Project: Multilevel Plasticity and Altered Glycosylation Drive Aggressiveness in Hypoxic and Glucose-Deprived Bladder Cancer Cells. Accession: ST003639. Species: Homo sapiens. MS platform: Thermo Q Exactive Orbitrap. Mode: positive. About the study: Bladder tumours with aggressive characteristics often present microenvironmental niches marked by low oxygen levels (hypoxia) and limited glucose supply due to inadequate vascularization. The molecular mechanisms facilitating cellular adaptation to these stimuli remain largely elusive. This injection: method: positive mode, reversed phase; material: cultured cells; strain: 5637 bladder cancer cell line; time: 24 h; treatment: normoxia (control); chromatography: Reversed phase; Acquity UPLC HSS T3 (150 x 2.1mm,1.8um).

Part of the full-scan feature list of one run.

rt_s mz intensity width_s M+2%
2 136.030 9.9e4 3 -
2 179.072 5.6e4 22 -
2 237.116 5.6e4 13 -
7 318.944 6.4e4 8 -
7 86.506 6.2e4 5 -
9 113.960 1.2e5 5 -
9 109.011 6.5e4 26 -
9 116.972 5.9e4 12 -
10 98.539 5.0e4 26 -
11 127.022 7.1e4 34 -
11 83.518 6.2e4 13 -
11 175.112 5.5e4 11 -
13 184.986 7.1e4 17 -
13 110.060 7.1e4 37 -
13 404.816 5.8e4 10 -
13 132.081 5.0e4 18 -
14 130.977 1.3e5 18 -
14 167.982 7.4e4 17 -
14 132.971 7.3e4 27 -
14 143.070 5.5e4 5 -
15 99.014 3.4e5 14 -
15 98.516 7.9e4 23 -
15 86.506 6.9e4 25 -
16 354.874 5.9e4 12 -
16 172.170 5.5e4 34 -
18 119.040 6.5e4 12 -
20 113.960 1.6e5 32 -
20 120.019 6.8e4 24 -
20 143.126 6.7e4 21 -
20 179.118 5.9e4 21 -
20 195.138 5.1e4 12 -
22 113.996 1.9e5 26 -
22 115.539 5.8e4 14 -
22 175.112 5.7e4 8 -
23 130.976 9.9e4 17 -
23 160.055 7.1e4 22 -
23 131.012 5.5e4 12 -
24 161.012 5.9e4 18 -
24 160.970 5.7e4 19 -
26 141.965 1.8e5 30 -
